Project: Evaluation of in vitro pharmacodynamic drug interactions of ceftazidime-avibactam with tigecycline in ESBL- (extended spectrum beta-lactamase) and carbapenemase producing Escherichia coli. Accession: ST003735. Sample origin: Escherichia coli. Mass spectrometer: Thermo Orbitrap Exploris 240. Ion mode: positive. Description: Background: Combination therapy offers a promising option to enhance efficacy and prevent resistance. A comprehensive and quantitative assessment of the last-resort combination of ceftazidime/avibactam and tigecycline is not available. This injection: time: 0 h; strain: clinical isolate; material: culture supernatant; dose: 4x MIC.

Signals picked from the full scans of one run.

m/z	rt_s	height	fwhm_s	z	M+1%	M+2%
610.354	293	3.1e6	17	-	-	-
132.122	293	1.5e6	9	-	-	-
157.097	293	6.5e5	4	-	-	-
516.338	294	3.2e6	17	-	-	-
214.086	294	1.7e6	8	-	-	-
128.070	294	8.5e5	7	-	-	-
670.343	294	7.6e5	14	-	-	-
288.191	295	6.8e6	14	1	16	-
408.212	295	3.3e6	14	1	33	-
72.081	295	2.5e6	8	-	-	-
612.305	295	1.3e6	18	-	-	-
194.117	295	8.9e5	29	-	-	-
352.163	295	6.7e5	18	-	-	-
257.174	296	4.3e6	8	-	-	-
326.147	296	2.6e6	12	1	22	-
551.326	296	2.4e6	14	-	-	-
310.173	296	1.3e6	15	-	-	-
543.359	296	6.5e5	7	-	-	-
239.150	296	6.4e5	9	-	-	-
197.128	297	2.2e6	10	-	-	-
372.176	297	1.7e6	16	1	32	-
132.095	297	1.3e6	6	-	-	-
371.265	297	9.5e5	13	-	-	-
224.143	297	8.3e5	13	-	-	-
489.254	297	6.6e5	9	-	-	-
132.080	298	2.8e6	10	-	-	-
154.086	298	1.0e6	71	-	-	-
648.310	298	7.7e5	22	-	-	-
388.197	298	7.4e5	8	-	-	-
190.159	298	6.7e5	18	-	-	-
132.098	299	7.7e6	7	-	-	-
256.168	299	2.8e6	13	-	-	-
87.093	299	1.5e6	10	-	-	-
171.113	299	1.3e6	12	-	-	-
235.152	299	1.3e6	23	-	-	-
471.292	299	1.2e6	12	-	-	-
372.156	299	7.2e5	10	-	-	-
213.077	299	6.9e5	7	-	-	-
256.188	299	6.3e5	7	-	-	-
503.270	300	3.8e6	15	1	27	-
291.133	300	2.1e6	11	-	-	-
334.175	300	2.1e6	25	-	-	-
626.397	300	1.5e6	8	-	-	-
374.147	300	1.1e6	9	-	-	-
563.354	300	1.0e6	7	-	-	-
293.160	300	1.0e6	13	-	-	-
367.105	300	9.2e5	7	-	-	-
373.255	300	8.8e5	6	-	-	-
186.112	300	8.7e5	16	-	-	-
642.348	300	8.5e5	11	1	63	-
581.336	300	8.4e5	31	-	-	-
636.358	300	8.2e5	17	-	-	-
143.118	300	7.7e5	10	-	-	-
112.087	300	6.3e5	22	-	-	-
427.254	300	6.2e5	13	-	-	-
380.217	300	3.9e6	9	1	20	-
336.191	300	2.8e6	8	1	30	-
254.151	300	2.6e6	8	-	-	-
492.212	300	2.1e6	8	1	34	-
598.322	300	1.8e6	10	-	-	-
564.338	300	1.3e6	9	-	-	-
393.210	300	1.3e6	10	-	-	-
321.155	300	1.0e6	13	-	-	-
372.232	301	3.0e6	16	-	-	-
591.280	301	2.1e6	6	1	34	-
86.107	301	1.1e6	12	-	-	-
557.296	301	9.9e5	8	-	-	-
63.540	301	7.3e5	6	-	-	-
88.112	301	6.3e5	22	-	-	-
200.164	302	7.5e6	13	1	13	-
132.105	302	7.5e6	11	-	-	-
254.168	302	3.6e6	12	-	-	-
195.112	302	3.1e6	12	-	-	-
132.081	302	3.0e6	6	-	-	-
86.085	302	1.4e6	6	-	-	-
254.107	302	7.7e5	11	-	-	-
255.158	303	6.1e6	12	1	11	-
158.117	303	5.3e6	46	1	10	-
633.359	303	3.3e6	9	1	44	-
409.184	303	2.2e6	19	-	-	-
599.375	303	1.4e6	15	1	34	-
440.213	303	1.0e6	19	-	-	-
673.390	303	7.3e5	9	-	-	-
132.122	304	2.6e6	5	-	-	-
624.381	304	2.6e6	11	1	38	-
580.333	304	2.3e6	29	-	-	-
725.338	304	1.3e6	6	-	-	-
160.108	304	1.2e6	10	-	-	-
330.202	304	9.5e5	17	-	-	-
132.110	304	7.6e5	6	-	-	-
585.359	304	7.5e5	14	-	-	-
90.055	305	6.0e6	36	-	-	-
72.081	305	3.2e6	7	-	-	-
86.086	305	7.7e5	7	-	-	-
414.234	305	7.4e5	19	-	-	-
230.186	305	6.4e5	16	-	-	-
70.065	306	3.8e6	4	-	-	-
281.098	306	1.2e6	9	-	-	-
582.294	306	1.1e6	20	1	39	-
84.081	306	8.4e5	24	-	-	-
264.136	306	8.3e5	4	-	-	-
371.239	307	3.3e6	12	1	15	-
69.070	307	1.2e6	13	-	-	-
390.169	308	2.3e6	10	-	-	-
302.207	308	1.9e6	12	1	25	-
74.060	309	1.6e6	14	-	-	-
428.250	309	1.6e6	14	1	31	-
397.255	309	1.0e6	10	1	28	-
458.228	310	8.7e5	10	-	-	-
90.055	311	5.7e6	8	-	-	-
322.176	311	8.1e5	12	-	-	-
276.159	311	6.8e5	10	-	-	-
118.086	312	4.0e6	13	-	-	-
265.111	312	1.8e6	14	-	-	-
440.250	312	1.6e6	16	-	-	-
646.391	312	1.5e6	7	1	41	-
181.097	312	1.1e6	13	-	-	-
257.186	312	9.1e5	98	-	-	-
299.232	312	1.5e6	49	-	-	-
117.102	312	8.9e5	13	-	-	-
240.145	313	3.0e6	8	1	12	-
259.144	313	2.1e6	8	-	-	-
579.298	313	8.9e5	7	-	-	-
686.422	314	2.7e6	8	1	36	13
277.167	314	1.4e6	7	-	-	-
649.390	314	1.3e6	9	1	34	-
595.326	315	6.9e6	7	1	35	-
593.364	315	4.8e6	8	1	30	5
635.375	315	1.8e6	8	1	35	-
548.310	315	1.7e6	10	1	32	-
256.096	315	1.2e6	11	-	-	-
625.336	315	1.1e6	8	1	38	-
358.119	316	3.7e6	8	1	18	10
217.137	316	3.1e6	8	1	12	-
245.131	316	2.4e6	7	-	-	-
534.295	316	2.1e6	7	1	27	-
342.145	316	2.0e6	8	1	20	-
84.081	316	1.4e6	16	-	-	-
398.168	316	1.0e6	7	-	-	-
545.310	316	8.2e5	8	-	-	-
708.427	316	7.0e5	22	1	66	-
659.340	316	6.6e5	6	-	-	-
679.368	316	6.6e5	7	-	-	-
90.055	317	5.6e6	24	-	-	-
481.265	317	4.7e6	8	1	27	-
213.123	317	3.6e6	19	-	-	-
69.070	317	2.6e6	9	-	-	-
525.302	317	2.2e6	20	-	-	-
144.102	317	2.2e6	16	-	-	-
547.326	317	1.9e6	9	1	34	-
637.357	317	1.4e6	9	1	42	-
277.085	317	1.1e6	23	-	-	-
458.206	317	8.3e5	10	-	-	-
639.319	317	7.5e5	7	1	47	-
449.215	318	2.1e6	19	1	23	-
227.139	318	2.0e6	60	1	13	-
366.202	318	1.2e6	11	1	30	-
433.241	318	8.5e5	20	-	-	-
588.359	318	8.3e5	23	1	35	-
497.271	318	7.2e5	12	1	52	-
664.401	318	6.3e5	20	1	52	-
382.244	320	4.0e6	21	1	23	-
171.149	320	1.1e6	10	-	-	-
625.391	320	1.0e6	13	-	-	-
133.108	320	8.8e5	19	-	-	-
447.227	320	6.9e5	6	-	-	-
218.151	321	1.1e6	9	-	-	-
412.184	321	9.3e5	14	-	-	-
215.132	321	8.1e5	14	-	-	-
199.144	321	6.9e5	10	-	-	-
115.086	322	2.4e6	12	-	-	-
424.207	322	1.9e6	8	1	25	-
293.113	322	1.5e6	8	-	-	-
356.217	322	7.8e5	15	-	-	-
159.112	323	5.6e6	6	-	-	-
601.391	323	1.6e6	9	1	27	-
610.307	323	1.2e6	7	-	-	-
72.079	323	1.0e6	18	-	-	-
132.095	323	8.2e5	8	-	-	-
215.145	323	6.5e5	10	-	-	-
70.065	324	4.2e6	22	-	-	-
178.086	324	2.6e6	16	1	12	-
211.144	325	5.7e6	10	1	13	-
638.422	325	2.8e6	12	1	38	-
257.160	325	1.5e6	8	-	-	-
559.380	325	6.2e5	9	-	-	-
546.349	326	4.9e6	14	1	28	6
209.103	326	3.1e6	35	-	-	-
691.422	326	1.6e6	11	1	36	-
229.167	326	1.5e6	7	1	18	-
577.337	326	1.5e6	9	1	25	-
197.128	326	1.2e6	21	-	-	-
580.333	326	1.0e6	7	-	-	-
618.323	326	1.0e6	9	-	-	-
587.375	326	7.7e5	16	-	-	-
479.297	327	7.4e6	17	1	30	7
69.070	327	6.3e6	9	1	7	-
657.378	327	5.2e6	7	1	32	8
673.352	327	3.0e6	7	1	51	15
629.385	327	2.6e6	8	1	38	-
